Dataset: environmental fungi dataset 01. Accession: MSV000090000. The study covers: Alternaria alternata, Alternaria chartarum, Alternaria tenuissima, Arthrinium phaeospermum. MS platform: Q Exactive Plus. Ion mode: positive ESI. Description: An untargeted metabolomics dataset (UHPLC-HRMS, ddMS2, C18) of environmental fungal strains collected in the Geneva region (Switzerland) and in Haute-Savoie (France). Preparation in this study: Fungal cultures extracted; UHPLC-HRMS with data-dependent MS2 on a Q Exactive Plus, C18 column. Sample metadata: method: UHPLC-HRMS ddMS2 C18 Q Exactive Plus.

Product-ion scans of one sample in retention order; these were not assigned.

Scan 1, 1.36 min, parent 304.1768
strong (>30%): 304.177 245.128
medium (5-30%): 98.061 91.055 120.081 217.133 287.150 200.107
weak (<5%): 70.066 172.111 175.087 130.065 60.056 226.894

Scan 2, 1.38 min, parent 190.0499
strong (>30%): 162.055 190.050
medium (5-30%): 139.018
weak (<5%): 121.008

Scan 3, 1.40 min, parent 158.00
strong (>30%): 125.003 97.008
medium (5-30%): 106.992 78.998
weak (<5%): 98.976 139.018

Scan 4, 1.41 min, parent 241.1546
strong (>30%): 223.144 181.134 164.107 108.045 84.081
medium (5-30%): 96.045 82.066 211.144 169.133 152.107 126.055 241.156 86.097 205.134
weak (<5%): 69.071

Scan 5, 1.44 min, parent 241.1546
strong (>30%): 223.144 181.134 164.107 108.045 84.081
medium (5-30%): 82.066 96.045 152.107 211.144 169.134 241.155 205.134 182.118 126.055
weak (<5%): 86.097 69.071 225.043

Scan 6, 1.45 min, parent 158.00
strong (>30%): 125.003 97.008
medium (5-30%): 106.992 78.998

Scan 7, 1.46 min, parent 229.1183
strong (>30%): 211.108 116.071 141.102 86.097
medium (5-30%): 85.040 70.066 169.097 113.108 113.035 229.119 69.071 96.081

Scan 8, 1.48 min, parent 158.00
strong (>30%): 125.003 97.008
medium (5-30%): 106.992 78.998
weak (<5%): 139.018

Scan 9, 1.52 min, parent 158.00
strong (>30%): 125.003 97.008
medium (5-30%): 106.992 78.998

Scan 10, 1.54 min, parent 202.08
strong (>30%): 160.971 65.953 159.969 113.964 65.956 142.961 86.097 114.966
medium (5-30%): 70.066 90.949 146.138 55.935 131.983 141.959 131.974 132.977 72.938 179.131

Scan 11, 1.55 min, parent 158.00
strong (>30%): 125.003 97.008
medium (5-30%): 106.992 78.998
weak (<5%): 139.018

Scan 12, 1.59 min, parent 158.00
strong (>30%): 125.003 97.008
medium (5-30%): 106.992 78.998
weak (<5%): 139.018

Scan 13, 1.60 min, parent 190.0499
strong (>30%): 162.055 190.050
medium (5-30%): 139.018 121.008

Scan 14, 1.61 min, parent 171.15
strong (>30%): 171.149 72.045 89.071
medium (5-30%): 83.086 55.055 126.956 144.966 53.940 69.071
weak (<5%): 121.950

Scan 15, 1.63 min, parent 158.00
strong (>30%): 125.003 97.008
medium (5-30%): 106.992 78.998
weak (<5%): 139.018

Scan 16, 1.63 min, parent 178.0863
strong (>30%): 160.076 132.081 119.049
medium (5-30%): 91.055 132.044 178.087 58.066 142.065 118.065 88.022 115.054
weak (<5%): 117.057

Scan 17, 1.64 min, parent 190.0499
strong (>30%): 162.055 190.050 139.018
medium (5-30%): 121.008

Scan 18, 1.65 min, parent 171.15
strong (>30%): 171.149 89.071 72.045
medium (5-30%): 83.086 55.055 126.956 144.966 65.956 53.940 69.071
weak (<5%): 121.950

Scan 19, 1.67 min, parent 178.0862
strong (>30%): 160.076 119.049 91.055 132.081
medium (5-30%): 58.066 132.044 178.087 88.022 142.065 118.065 115.054
weak (<5%): 121.065 117.058

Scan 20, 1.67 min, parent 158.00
strong (>30%): 125.003 97.008
medium (5-30%): 106.992 78.998
weak (<5%): 139.018

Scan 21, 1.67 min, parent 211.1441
strong (>30%): 169.133 84.081 211.144 152.107 96.045
medium (5-30%): 151.123 193.134 86.097 68.050 124.112 69.070
weak (<5%): 126.091 183.149 86.061

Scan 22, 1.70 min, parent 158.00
strong (>30%): 125.003 97.008
medium (5-30%): 106.992 78.998

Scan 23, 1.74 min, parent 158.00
strong (>30%): 125.003 97.008
medium (5-30%): 106.992 78.998
weak (<5%): 139.018

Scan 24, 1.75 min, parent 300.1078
strong (>30%): 120.045 138.055 85.029
medium (5-30%): 198.055 264.086 211.107 132.044 127.039 97.029 162.055 134.060 69.034 180.066 269.997 300.106 259.115 89.060 246.076

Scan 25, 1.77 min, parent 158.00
strong (>30%): 125.003 97.008
medium (5-30%): 106.992 78.998

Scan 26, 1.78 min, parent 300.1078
strong (>30%): 138.055 120.045 85.029 211.108
medium (5-30%): 264.087 198.055 132.044 97.029 134.060 127.039 141.102 180.065 162.055 69.034 145.050 86.097 269.997 85.040

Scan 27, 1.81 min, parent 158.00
strong (>30%): 125.003 97.008
medium (5-30%): 106.992 78.998
weak (<5%): 139.018

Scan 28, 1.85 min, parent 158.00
strong (>30%): 125.003 97.008
medium (5-30%): 106.992 78.998

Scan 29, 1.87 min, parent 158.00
strong (>30%): 125.003 97.008
medium (5-30%): 106.992 78.998

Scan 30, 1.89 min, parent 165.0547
strong (>30%): 147.044
medium (5-30%): 119.049 91.055

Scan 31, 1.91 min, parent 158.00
strong (>30%): 125.003 97.008
medium (5-30%): 106.992 78.998

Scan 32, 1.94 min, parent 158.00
strong (>30%): 125.003 97.008
medium (5-30%): 106.992 78.998
weak (<5%): 139.018

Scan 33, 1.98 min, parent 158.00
strong (>30%): 125.003 97.008
medium (5-30%): 106.992 78.998
weak (<5%): 139.018

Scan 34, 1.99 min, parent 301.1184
strong (>30%): 283.107 301.116
medium (5-30%): 211.086 185.071 239.082 247.086 235.087
weak (<5%): 167.061

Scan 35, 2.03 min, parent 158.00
strong (>30%): 125.003 97.008
medium (5-30%): 106.992 78.998
weak (<5%): 139.018

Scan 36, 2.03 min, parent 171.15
strong (>30%): 171.149 89.072 72.045
medium (5-30%): 83.086 55.055 126.956 144.966
weak (<5%): 69.071 67.014 88.953 148.019 153.091 111.081 125.096

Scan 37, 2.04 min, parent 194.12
strong (>30%): 194.118 135.044
medium (5-30%): 58.066 107.050 170.973
weak (<5%): 82.934 142.978 137.060 149.060 141.970

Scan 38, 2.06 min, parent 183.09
strong (>30%): 183.092 113.964
medium (5-30%): 131.974 159.969 141.959 72.938 56.943 90.948
weak (<5%): 165.020 155.975

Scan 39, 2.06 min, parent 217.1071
strong (>30%): 217.107 173.081 155.070 111.044 83.050
medium (5-30%): 129.055 55.055 89.060 101.060 199.096 127.075 113.060

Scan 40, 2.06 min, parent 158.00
strong (>30%): 125.003 97.008
medium (5-30%): 106.992 78.998
weak (<5%): 139.018

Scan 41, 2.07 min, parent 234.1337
strong (>30%): 217.107 173.081
medium (5-30%): 111.044 155.070 83.050 129.055 101.060 199.097
weak (<5%): 55.055

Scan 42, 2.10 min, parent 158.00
strong (>30%): 125.003 97.008
medium (5-30%): 106.992 78.998

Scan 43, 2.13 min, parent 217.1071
strong (>30%): 173.081 217.107 155.070 111.044 83.050
medium (5-30%): 89.060 129.055 55.055 101.060 199.097 127.075 113.060
weak (<5%): 65.891

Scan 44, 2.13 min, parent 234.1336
strong (>30%): 217.107 173.081
medium (5-30%): 155.070 111.044 83.050 129.055 55.055 101.060
weak (<5%): 199.097

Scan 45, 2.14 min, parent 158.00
strong (>30%): 125.003 97.008
medium (5-30%): 106.992 78.998
weak (<5%): 139.018

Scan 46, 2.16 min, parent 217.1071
strong (>30%): 217.107 173.081 155.070 111.044 83.050
medium (5-30%): 55.055 129.055 101.060 89.060 199.096 113.060 127.075
weak (<5%): 65.889

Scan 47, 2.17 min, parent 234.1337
strong (>30%): 217.107
medium (5-30%): 173.081 111.044 155.070 83.050
weak (<5%): 55.055 129.055 101.060 89.060

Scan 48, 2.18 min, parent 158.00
strong (>30%): 125.003 97.008
medium (5-30%): 106.992 78.998
weak (<5%): 139.018

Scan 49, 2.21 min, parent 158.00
strong (>30%): 125.003 97.008
medium (5-30%): 106.992 78.998 139.018

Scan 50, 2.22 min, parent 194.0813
strong (>30%): 148.076 94.066 130.065 176.071 135.044
medium (5-30%): 58.066 107.049 106.065 101.024
weak (<5%): 170.973

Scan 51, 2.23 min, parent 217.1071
strong (>30%): 173.081 217.107 155.070 111.044 83.050
medium (5-30%): 129.055 101.060 55.055 89.060 199.097 113.060 127.075

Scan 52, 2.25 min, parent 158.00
strong (>30%): 125.003 97.008
medium (5-30%): 106.992 78.998

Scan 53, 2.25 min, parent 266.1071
strong (>30%): 182.050 266.107
medium (5-30%): 248.096 134.046 165.023

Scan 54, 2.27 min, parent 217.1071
strong (>30%): 217.107 173.081 155.070 111.044 83.050
medium (5-30%): 129.055 55.055 101.060 89.060 199.097 113.060
weak (<5%): 127.076

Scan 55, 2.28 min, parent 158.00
strong (>30%): 125.003 97.008
medium (5-30%): 106.992 78.998

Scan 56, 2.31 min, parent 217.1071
strong (>30%): 217.107 173.081 155.070 111.044 83.050
medium (5-30%): 129.055 55.055 89.060 101.060 199.096 113.060 127.075
weak (<5%): 98.061 129.070 173.014 144.081

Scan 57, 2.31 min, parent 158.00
strong (>30%): 125.003 97.008
medium (5-30%): 106.992 78.998
weak (<5%): 139.018

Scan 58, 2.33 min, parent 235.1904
strong (>30%): 73.065
medium (5-30%): 55.055

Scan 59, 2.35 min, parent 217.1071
strong (>30%): 217.107 173.081 155.070 111.044
medium (5-30%): 83.050 89.060 129.055 55.055 101.060 199.097 98.060 130.032 173.014
weak (<5%): 87.045

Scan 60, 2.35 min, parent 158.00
strong (>30%): 125.003 97.008
medium (5-30%): 106.992 78.998
weak (<5%): 139.018

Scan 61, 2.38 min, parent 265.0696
strong (>30%): 265.070 65.955
medium (5-30%): 206.084
weak (<5%): 147.942 75.101

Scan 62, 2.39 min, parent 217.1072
strong (>30%): 217.107 173.081 155.070 111.044 83.050
medium (5-30%): 55.055 129.055 89.060 101.060 199.097 130.032 173.013
weak (<5%): 127.075

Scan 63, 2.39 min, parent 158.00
strong (>30%): 125.003 97.008
medium (5-30%): 106.992 78.998
weak (<5%): 139.018

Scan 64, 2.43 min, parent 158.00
strong (>30%): 125.003 97.008
medium (5-30%): 106.992 78.998
weak (<5%): 139.018

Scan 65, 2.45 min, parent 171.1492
strong (>30%): 171.149 89.071 72.045
medium (5-30%): 83.086 55.055
weak (<5%): 148.018 126.956 144.966 97.008 69.071 121.950 88.953 53.940

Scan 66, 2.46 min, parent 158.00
strong (>30%): 125.003 97.008
medium (5-30%): 106.992 78.998

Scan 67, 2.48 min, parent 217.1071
strong (>30%): 217.107 173.081 155.070 111.044
medium (5-30%): 83.050 55.055 129.055 89.060 101.060 130.032 98.061 199.096
weak (<5%): 173.013 55.935 127.076

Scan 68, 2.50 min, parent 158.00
strong (>30%): 125.003 97.008
medium (5-30%): 106.992 78.998

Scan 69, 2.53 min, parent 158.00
strong (>30%): 125.003 97.008
medium (5-30%): 106.992 78.998
weak (<5%): 139.018

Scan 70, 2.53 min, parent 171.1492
strong (>30%): 171.149 89.071 72.045
medium (5-30%): 83.086 55.055 144.966 126.955 148.019
weak (<5%): 88.953 69.071 97.008 147.963 121.950 53.940

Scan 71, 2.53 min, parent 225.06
strong (>30%): 225.062 211.008
medium (5-30%): 201.973 156.976 91.058 157.983 120.895

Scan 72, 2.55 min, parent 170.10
strong (>30%): 170.096 128.951 146.961
medium (5-30%): 93.058 55.935 92.050 146.980 88.969
weak (<5%): 70.958 123.966 105.955 160.977

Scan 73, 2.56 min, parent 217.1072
strong (>30%): 217.107 173.081 155.070 111.044
medium (5-30%): 83.050 101.060 89.060 129.055 55.055 199.097 130.032 98.060 173.014 127.076
weak (<5%): 129.070 69.034

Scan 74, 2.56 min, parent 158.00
strong (>30%): 125.003 97.008
medium (5-30%): 106.992 78.998
